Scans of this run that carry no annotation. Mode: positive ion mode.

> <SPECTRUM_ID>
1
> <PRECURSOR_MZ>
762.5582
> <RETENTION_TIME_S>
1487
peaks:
133.0867   6
184.0664   3
291.2401   2
309.2090   2
319.1963   2
328.7276   4
331.2806   2
353.2262   5
485.2944   2
725.4680   2
745.5296   20
746.5535   6
747.5269   3
749.5137   7
750.4792   3
759.5580   11
760.5848   12
762.5536   100

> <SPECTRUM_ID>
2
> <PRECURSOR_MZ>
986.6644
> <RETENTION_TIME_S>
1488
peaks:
117.0897   8
124.0740   8
133.1132   13
134.0863   8
270.0362   8
273.2151   8
302.1256   7
345.2813   9
381.3012   9
480.3015   8
486.2068   8
497.3893   8
578.3322   8
649.2801   8
775.2761   8
969.6162   14
970.6384   15
986.6672   100

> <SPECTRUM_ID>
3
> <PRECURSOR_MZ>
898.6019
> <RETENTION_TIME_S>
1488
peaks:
136.0567   56
249.2182   47
277.1892   56
291.2198   51
380.2786   51
390.1905   48
439.8047   47
444.0550   51
497.3245   100
550.3719   56
585.2924   60
604.2847   83
662.8166   56
669.3712   48
678.4352   47
708.7559   53
767.5804   56
823.3998   59

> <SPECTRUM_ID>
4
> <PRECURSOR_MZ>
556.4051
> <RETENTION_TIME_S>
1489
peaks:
95.0825   100
97.0969   46
109.1091   33
117.0806   32
123.1124   51
133.0854   51
275.2732   32
309.1873   63
313.2682   47
337.3102   32
353.2520   67
355.2524   26
371.2595   63
397.2498   26
459.2903   26
487.3178   28
505.3103   28
523.3278   28

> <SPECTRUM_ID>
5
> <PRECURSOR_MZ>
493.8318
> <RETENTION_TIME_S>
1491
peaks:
105.0672   24
107.0804   18
130.0378   81
143.0833   18
159.0595   18
275.1293   19
291.2088   29
321.2630   18
333.2921   23
337.1535   18
359.0947   22
377.3375   20
398.1815   21
415.3368   27
441.3136   23
443.3453   100
447.3291   18
459.2747   30

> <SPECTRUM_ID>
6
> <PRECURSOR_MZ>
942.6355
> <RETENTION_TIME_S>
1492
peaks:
121.1007   49
122.0669   80
131.0674   64
271.0797   53
282.1272   55
327.2565   64
365.1035   59
371.2549   49
377.2845   48
383.1271   48
413.2896   62
433.1332   52
601.3691   53
675.1956   54
689.4838   51
740.3262   60
926.6031   100
928.6294   64

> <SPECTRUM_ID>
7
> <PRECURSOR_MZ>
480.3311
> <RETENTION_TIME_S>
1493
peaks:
91.0494   32
95.0795   24
103.0503   41
105.0668   41
109.1013   44
121.0615   51
133.0828   43
263.2402   50
291.2352   100
292.2378   24
299.2492   39
327.2355   29
335.2526   38
343.1310   30
363.2580   37
387.2489   26
417.2937   31
459.2689   36

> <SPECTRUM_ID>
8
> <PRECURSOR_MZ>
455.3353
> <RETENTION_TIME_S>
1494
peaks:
95.0805   21
97.0279   24
98.0397   13
109.0431   13
129.0612   14
275.2787   16
277.1974   13
283.2070   20
291.2539   32
293.2874   100
294.2852   24
301.1382   24
310.1747   14
319.2266   22
358.2901   16
367.3141   14
453.3630   21
455.3301   21

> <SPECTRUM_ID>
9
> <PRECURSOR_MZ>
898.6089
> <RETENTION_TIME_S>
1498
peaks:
133.0799   86
148.0862   32
292.2351   38
336.2661   35
340.1183   36
343.1389   100
381.9376   38
384.1507   61
459.2683   33
503.2731   47
518.1747   32
619.1658   34
640.3608   32
739.4390   38
765.4271   32
882.5811   79
883.5719   99
884.5909   63

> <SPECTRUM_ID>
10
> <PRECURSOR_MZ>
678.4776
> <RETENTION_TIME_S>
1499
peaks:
105.0657   2
121.0621   2
133.0897   2
284.7226   2
291.2302   7
335.2548   5
353.2136   2
483.3328   3
535.3079   5
536.3366   2
537.4910   2
573.3829   2
661.4500   42
662.4473   20
663.4454   4
675.4786   2
676.4650   3
678.4775   100

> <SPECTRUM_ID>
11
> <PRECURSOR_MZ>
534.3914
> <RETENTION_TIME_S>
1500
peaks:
95.0794   100
97.0950   27
109.1031   37
133.0824   23
265.1686   31
269.1811   21
283.1743   20
302.1626   18
307.2638   18
311.1994   20
339.2749   16
353.2199   30
356.2614   23
357.3073   31
459.2694   32
481.3421   24
503.3062   36
532.3818   19

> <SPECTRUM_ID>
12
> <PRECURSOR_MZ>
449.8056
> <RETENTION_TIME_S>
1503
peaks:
95.0888   16
129.0708   19
133.0864   19
140.0277   16
146.1071   16
265.2042   16
271.2166   17
279.2308   30
297.2478   17
355.2716   27
357.2914   83
367.2932   19
381.3026   15
395.2975   100
396.2956   34
397.3146   35
415.3260   50
448.1098   15

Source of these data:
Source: Bacteria (unidentified marine isolate)
MS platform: micrOTOF-Q II
Sample: method: C18 reverse phase, ESI positive, micrOTOF-Q II; insecticidal activity class: C; material: bacterial culture extract; extract: ethyl acetate; medium: A1 liquid medium
Dataset: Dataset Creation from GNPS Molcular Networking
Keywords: Marine, Bacteria
